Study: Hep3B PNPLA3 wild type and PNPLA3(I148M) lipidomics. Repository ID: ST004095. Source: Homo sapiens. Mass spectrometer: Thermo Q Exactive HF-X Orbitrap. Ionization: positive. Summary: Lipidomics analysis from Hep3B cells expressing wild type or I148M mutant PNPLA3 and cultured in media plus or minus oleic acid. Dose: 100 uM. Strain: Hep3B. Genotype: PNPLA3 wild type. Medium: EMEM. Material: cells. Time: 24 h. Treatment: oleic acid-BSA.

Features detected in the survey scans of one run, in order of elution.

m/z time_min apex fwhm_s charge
703.6260 14.04 2.8e6 72 -
818.5666 14.06 2.0e6 7 1
641.5977 14.06 9.6e5 14 1
658.6244 14.06 8.4e5 14 1
718.6456 14.07 1.2e6 45 -
655.5658 14.07 1.2e6 8 1
640.5632 14.07 1.1e6 7 1
369.3516 14.07 1.0e6 11 1
600.5716 14.07 9.4e5 5 1
618.5820 14.07 8.9e5 7 -
846.6006 14.09 7.7e6 6 1
712.5877 14.09 2.9e6 6 1
768.5883 14.09 2.0e6 18 1
717.5423 14.09 1.9e6 6 1
686.5734 14.10 3.1e6 9 1
691.5273 14.10 3.0e6 9 1
910.6367 14.10 1.8e6 7 1
707.4982 14.10 1.5e6 10 1
733.5168 14.10 1.1e6 6 1
792.5511 14.12 4.0e6 7 1
629.5503 14.12 3.6e6 8 1
633.5817 14.12 1.7e6 7 1
1353.8625 14.12 1.2e6 7 1
893.6118 14.12 6.9e5 6 1
1120.7721 14.13 1.5e6 7 1
1540.1323 14.13 9.2e5 5 1
742.5726 14.13 6.5e5 22 -
772.6208 14.15 3.6e6 29 1
888.6470 14.15 2.9e6 12 1
860.6150 14.15 1.3e6 11 1
827.6336 14.15 1.1e6 28 1
704.6307 14.15 7.3e5 40 -
1026.6768 14.15 7.1e5 5 -
666.6012 14.16 1.1e6 35 -
636.6026 14.16 9.3e5 5 -
732.5895 14.16 7.8e5 16 1
614.5480 14.18 4.0e6 7 1
660.5565 14.18 1.3e6 7 1
1152.7985 14.18 8.5e5 7 1
796.6210 14.19 6.6e6 13 1
574.5556 14.19 5.1e6 7 1
592.5662 14.19 5.1e6 7 1
807.6349 14.19 4.9e6 10 1
665.5120 14.19 1.2e6 7 -
890.6623 14.21 2.9e6 12 1
848.6124 14.21 2.5e6 12 1
1558.1788 14.21 8.8e5 11 1
570.5478 14.22 1.5e6 5 1
610.5399 14.24 5.0e6 6 1
781.6197 14.24 4.8e6 9 1
605.5836 14.24 4.2e6 6 1
1398.1496 14.24 3.1e6 5 1
862.6294 14.24 1.6e6 15 -
346.3331 14.24 1.4e6 6 -
626.5137 14.24 1.3e6 5 -
844.5813 14.24 1.2e6 6 -
1198.0889 14.24 1.1e6 4 1
872.5670 14.24 9.4e5 6 -
946.5717 14.24 8.8e5 9 -
1429.1194 14.24 8.2e5 5 -
811.0993 14.24 6.7e5 9 -
826.5723 14.25 5.5e6 12 1
820.5846 14.25 3.4e6 7 1
878.5866 14.25 1.5e6 9 1
299.2578 14.25 1.5e6 6 -
866.6536 14.25 1.3e6 11 -
667.5273 14.27 1.6e6 6 -
788.2181 14.27 1.1e6 4 -
1455.1337 14.27 9.6e5 7 -
1424.1616 14.27 8.8e5 5 1
603.4956 14.27 7.4e5 8 -
619.5293 14.27 6.3e5 12 -
662.5715 14.28 6.2e6 7 1
938.6754 14.28 9.1e5 4 -
1391.1040 14.28 7.7e5 6 -
756.6352 14.30 3.1e6 7 1
579.5346 14.30 1.5e6 5 -
598.5401 14.30 1.3e6 7 -
645.5450 14.30 1.3e6 5 -
738.6222 14.30 1.1e6 5 -
799.6033 14.30 9.6e5 9 -
1611.2118 14.30 9.3e5 6 -
778.6155 14.30 6.9e5 6 -
792.6275 14.31 3.4e6 28 -
852.5878 14.31 2.5e6 10 1
763.6390 14.31 1.4e6 10 -
789.7282 14.31 1.3e6 8 -
631.5654 14.33 7.5e6 9 1
1602.2408 14.33 6.2e6 16 1
833.6510 14.33 5.5e6 31 1
814.7023 14.33 4.7e6 10 1
1550.2090 14.33 2.6e6 12 1
814.7452 14.33 1.6e6 9 -
1392.1076 14.33 1.0e6 6 -
1598.2057 14.33 8.7e5 8 -
756.4810 14.33 8.5e5 11 -
768.7937 14.33 8.5e5 13 -
794.5671 14.34 5.2e6 8 1
1586.2090 14.34 3.6e6 7 1
1544.1593 14.34 2.8e6 6 1
1628.2537 14.34 2.0e6 12 1
762.6812 14.34 1.6e6 12 -
766.6116 14.34 1.3e6 8 -
1418.1220 14.34 1.2e6 6 -
800.5539 14.34 1.1e6 7 -
822.4858 14.35 1.4e6 11 -
203.6542 14.35 1.0e6 21 -
858.6680 14.35 1.0e6 19 -
766.3436 14.35 8.4e5 4 -
302.7887 14.35 7.2e5 15 -
200.3645 14.35 7.1e5 15 -
1578.2352 14.37 3.6e6 20 -
782.1799 14.37 3.5e6 16 -
821.4709 14.37 2.6e6 13 -
624.5552 14.37 2.5e6 6 1
807.8743 14.37 2.3e6 12 -
788.7505 14.37 1.8e6 25 -
783.1704 14.37 1.7e6 15 -
796.1474 14.37 1.7e6 18 -
1582.1717 14.37 9.1e5 12 -
815.0591 14.37 8.2e5 13 -
203.9054 14.37 6.8e5 20 -
1560.1938 14.39 8.3e6 12 1
788.7008 14.39 6.4e6 26 1
1518.1461 14.39 5.3e6 6 1
795.1298 14.39 3.9e6 15 -
1509.1649 14.39 2.1e6 9 -
790.6579 14.39 1.4e6 10 -
758.6052 14.39 9.0e5 31 -
203.6593 14.39 8.9e5 18 -
804.9484 14.39 8.3e5 6 -
818.4695 14.39 7.3e5 10 -
746.6478 14.40 2.3e6 9 -
808.6659 14.40 2.3e6 8 1
819.5932 14.40 1.9e6 18 -
752.5694 14.40 1.6e6 8 -
740.6408 14.40 1.5e6 8 -
808.8678 14.40 1.1e6 13 -
1557.2352 14.40 9.2e5 5 1
1576.2253 14.41 5.6e6 23 1
812.7175 14.41 1.0e6 7 -
1417.1168 14.41 9.1e5 10 -
741.6332 14.41 7.1e5 5 -
1510.1685 14.43 1.3e6 4 -
1579.2331 14.43 1.3e6 21 -
1583.1817 14.43 1.3e6 7 1
1556.1602 14.43 1.2e6 14 -
1508.1621 14.45 2.0e6 10 -
1514.1115 14.45 1.2e6 7 1
788.1976 14.45 1.0e6 7 -
830.5219 14.45 1.0e6 7 -
778.5758 14.46 1.8e6 9 1
1568.1675 14.46 1.5e6 10 1
659.5967 14.46 1.5e6 11 1
844.6069 14.47 3.4e6 25 -
818.5910 14.47 3.3e6 22 -
1359.8470 14.47 2.0e6 6 1
1610.2092 14.47 1.4e6 11 1
214.3702 14.47 1.4e6 9 -
681.5811 14.47 1.2e6 7 1
788.2221 14.47 1.0e6 11 -
1337.8668 14.49 5.3e6 7 1
788.5296 14.49 4.6e6 5 1
1354.8932 14.49 3.3e6 6 1
214.3642 14.50 1.5e6 12 -
672.5253 14.50 9.5e5 81 -
1150.7820 14.52 7.5e6 7 1
845.6094 14.52 1.8e6 28 -
828.5746 14.52 1.0e6 35 -
753.6123 14.52 9.2e5 37 -
1172.7633 14.52 8.2e5 4 -
850.6224 14.52 7.7e5 12 -
1624.2187 14.52 6.7e5 9 -
800.1078 14.53 1.4e6 20 -
892.6049 14.53 8.9e5 8 1
788.6813 14.55 8.1e6 6 -
788.7255 14.55 2.1e6 6 -
824.1072 14.55 1.0e6 12 -
1598.2060 14.55 8.1e5 10 1
848.6158 14.56 3.1e6 9 1
811.0989 14.56 9.8e5 9 -
872.5669 14.56 7.6e5 12 -
859.6715 14.56 6.4e5 15 -
1600.2103 14.58 9.1e5 7 -
788.7990 14.58 8.6e5 3 -
703.5391 14.58 7.0e5 14 -
878.5853 14.59 1.2e6 20 1
762.6397 14.59 1.2e6 8 -
565.5663 14.61 4.9e6 14 1
782.5668 14.61 2.2e6 33 -
946.5718 14.61 9.2e5 19 -
832.6541 14.62 2.6e6 20 -
662.5718 14.62 2.1e6 11 -
894.6196 14.62 9.1e5 11 -
587.5483 14.62 8.4e5 18 -
646.6114 14.62 6.3e5 13 -
835.6578 14.62 6.3e5 15 -
782.6533 14.64 2.2e6 6 1
766.5724 14.64 6.4e5 8 -
804.6330 14.65 1.1e6 7 1
655.5649 14.65 1.0e6 5 -
1584.1939 14.65 8.4e5 8 1
758.2221 14.65 6.9e5 27 -
764.6402 14.65 6.6e5 7 -
807.6347 14.67 6.2e6 16 1
663.5756 14.67 1.0e6 12 1
890.6623 14.67 9.7e5 21 -
1120.7700 14.67 9.0e5 6 1
636.5554 14.67 6.9e5 13 -
904.6014 14.67 6.1e5 11 -
1311.8512 14.68 3.1e6 7 1
839.6345 14.68 2.2e6 22 -
1328.8771 14.68 1.9e6 6 1
1333.8329 14.68 1.4e6 6 1
688.5872 14.70 5.4e6 7 1
693.5433 14.70 2.0e6 7 1
712.5869 14.70 1.1e6 6 1
671.5610 14.70 8.8e5 7 1
1481.1514 14.70 6.3e5 9 1
709.5170 14.71 1.1e6 6 1
667.5272 14.71 8.6e5 12 1
227.0702 14.73 1.5e6 130 -
988.7294 14.73 1.5e6 11 1
1251.8292 14.73 8.7e5 7 1
783.5714 14.76 1.2e6 36 -
562.5561 14.76 9.2e5 7 1
568.5664 14.76 7.5e5 6 1
809.6443 14.76 7.1e5 21 -
1307.8548 14.76 6.4e5 5 1
580.5659 14.77 7.9e5 8 1
686.5726 14.79 4.8e6 6 1
602.5479 14.79 6.8e5 10 -
691.5270 14.80 2.9e6 7 1
707.4990 14.80 1.8e6 6 1
341.3049 14.80 9.3e5 6 -
271.1515 14.80 6.6e5 19 -
745.6558 14.83 3.4e6 24 -
842.6541 14.83 1.5e6 25 1
862.6289 14.83 1.0e6 22 -
759.6724 14.83 6.8e5 18 1
729.6606 14.85 1.7e6 25 1
1005.8552 14.85 1.1e6 26 -
782.1841 14.85 8.5e5 7 -
1028.9160 14.85 7.8e5 25 -
1175.8125 14.86 7.9e5 7 1
1156.7691 14.88 4.3e6 8 1
1116.7764 14.88 1.8e6 7 1
654.5795 14.88 8.5e5 8 1
614.5868 14.88 6.9e5 6 -
734.6054 14.88 6.8e5 23 -
632.5976 14.88 6.4e5 10 1
1151.8136 14.89 7.5e6 6 1
1006.8602 14.89 8.2e5 26 -
693.5427 14.91 8.3e6 6 1
723.6014 14.91 3.6e6 26 1
709.5169 14.91 2.8e6 7 1
630.6178 14.91 2.3e6 7 1
746.6569 14.91 1.7e6 23 -
868.6060 14.91 9.2e5 12 1
725.6869 14.91 7.1e5 17 -
648.6285 14.91 6.1e5 7 1
776.6159 14.92 3.4e6 20 1
831.6945 14.92 2.5e6 14 1
671.5609 14.92 2.0e6 7 1
707.6050 14.92 1.5e6 25 1
1027.9131 14.92 1.0e6 28 -
1391.1137 14.94 7.4e5 4 -
741.6136 14.95 2.1e6 6 1
415.3204 14.95 1.5e6 9 1
735.5324 14.97 7.5e6 6 1
697.5764 14.97 4.6e6 7 1
828.6916 14.97 1.6e6 6 1
796.6647 14.97 1.1e6 7 1
1416.1265 14.97 1.1e6 5 1
821.6507 14.98 2.6e6 7 -
794.5676 14.98 1.8e6 6 1
761.6513 15.00 6.4e6 15 1
1484.9204 15.00 2.4e6 6 1
822.6382 15.00 2.3e6 15 1
631.5657 15.00 1.6e6 8 1
1314.0802 15.00 1.5e6 5 1
804.5903 15.04 7.1e6 6 1
607.4699 15.04 1.8e6 6 1
1160.0013 15.04 1.5e6 5 1
1337.8672 15.04 1.2e6 7 1
764.6402 15.04 8.0e5 13 1
1354.8931 15.04 7.7e5 6 1
606.5816 15.04 6.6e5 5 -
1186.0180 15.06 8.5e6 7 1
591.4957 15.06 6.3e6 6 1
1228.0073 15.06 1.3e6 7 1
1201.9919 15.06 8.7e5 6 1
1155.0473 15.06 8.6e5 4 1
668.5830 15.06 8.3e5 11 -
551.5031 15.07 6.3e6 6 1
1181.0628 15.07 5.8e6 5 1
1281.8408 15.07 4.7e6 5 1
1150.7845 15.07 1.2e6 6 -
829.6806 15.07 1.1e6 6 1
723.5108 15.07 1.0e6 12 1
848.6145 15.07 9.7e5 5 1
685.4980 15.07 9.1e5 6 -
663.4534 15.09 4.0e6 18 1
688.5869 15.09 3.6e6 6 1
679.4815 15.09 1.9e6 7 -
681.4836 15.09 9.5e5 11 -
608.1502 15.09 8.9e5 5 -
617.0121 15.09 8.2e5 5 -
676.5874 15.09 7.5e5 11 -
595.5296 15.10 6.0e6 7 1
1130.7528 15.10 2.1e6 6 1
628.4994 15.10 1.3e6 193 -
1090.7609 15.10 1.2e6 6 -
1125.7982 15.12 3.7e6 7 1
604.6000 15.12 1.1e6 10 -
275.2773 15.12 6.4e5 15 -
680.4812 15.13 2.2e6 13 -
367.3206 15.13 1.3e6 16 -
214.3627 15.13 1.3e6 7 -
1254.0232 15.13 1.1e6 9 1
713.6557 15.13 6.6e5 52 -
646.5389 15.15 1.1e6 4 -
1301.0200 15.15 1.0e6 8 -
638.4729 15.15 9.1e5 6 -
341.1235 15.15 8.3e5 11 -
337.4696 15.15 7.2e5 9 -
247.2419 15.16 1.6e6 7 -
265.2525 15.18 4.2e6 7 1
705.4972 15.18 2.5e6 9 1
633.8802 15.18 1.5e6 7 -
643.3164 15.18 1.4e6 7 -
689.5207 15.18 8.4e5 9 -
1880.6574 15.18 6.8e5 4 -
1249.0937 15.18 6.8e5 4 -
644.3290 15.18 6.4e5 7 -
1280.0389 15.19 1.8e6 8 1
711.5131 15.19 1.4e6 7 1
214.3664 15.19 1.2e6 11 -
644.4945 15.19 1.1e6 251 -
703.6547 15.19 7.4e5 44 -
942.2188 15.19 6.8e5 6 -
790.5566 15.19 6.6e5 7 -
1283.1119 15.21 3.5e6 5 1
614.4837 15.21 2.2e6 399 -
699.6034 15.21 1.7e6 55 -
482.4050 15.21 1.6e6 336 1
694.5975 15.21 1.4e6 8 1
638.2788 15.21 6.8e5 7 -
218.2114 15.21 6.3e5 40 -
798.6003 15.22 5.9e6 6 1
972.7344 15.22 5.4e6 5 1
646.5490 15.22 4.6e6 5 1
361.2736 15.22 3.1e6 5 1
274.2739 15.22 3.0e6 57 1
714.6027 15.22 1.5e6 7 1
627.5332 15.22 1.4e6 5 1
287.2366 15.22 1.4e6 6 -
688.5205 15.22 9.8e5 105 -
269.2263 15.22 8.7e5 6 -
770.6508 15.22 8.6e5 10 1
704.5577 15.22 6.7e5 6 -
683.5012 15.24 5.8e6 5 1
1288.0653 15.24 5.6e6 5 1
824.6151 15.24 4.7e6 6 1
985.8816 15.24 2.5e6 135 -
836.6156 15.24 2.1e6 9 1
846.6371 15.24 1.7e6 19 1
311.2580 15.24 1.3e6 11 -
512.4157 15.24 1.2e6 273 -
668.6170 15.24 1.1e6 53 -
566.5700 15.24 8.1e5 26 -
537.5353 15.24 7.6e5 62 1
630.6191 15.24 6.2e5 4 -
552.5716 15.25 3.2e6 5 1
730.5742 15.25 3.1e6 8 1
866.6627 15.25 1.5e6 35 1
806.6060 15.25 1.0e6 9 -
463.4482 15.25 7.0e5 5 -
826.6797 15.27 4.0e6 7 1
808.6665 15.27 1.3e6 6 1
890.6630 15.27 8.0e5 17 -
828.6475 15.28 2.6e6 20 1
688.5875 15.30 3.0e6 7 1
693.5434 15.30 2.7e6 5 1
709.5177 15.30 9.4e5 7 1
271.1515 15.31 9.1e5 23 -
352.2456 15.31 8.0e5 24 -
825.6869 15.33 2.1e6 19 -
795.6368 15.33 8.6e5 16 1
822.5997 15.33 7.8e5 8 1
892.6787 15.33 7.0e5 13 -
745.6563 15.34 5.0e6 23 1
1485.9527 15.34 7.2e5 6 1
831.6953 15.34 7.2e5 17 -
749.6065 15.36 1.0e6 6 1
744.6490 15.38 1.1e6 7 -
664.5877 15.41 5.4e6 9 -
669.5430 15.41 5.4e6 9 1
685.5172 15.41 1.8e6 9 1
802.6322 15.42 8.3e6 27 1
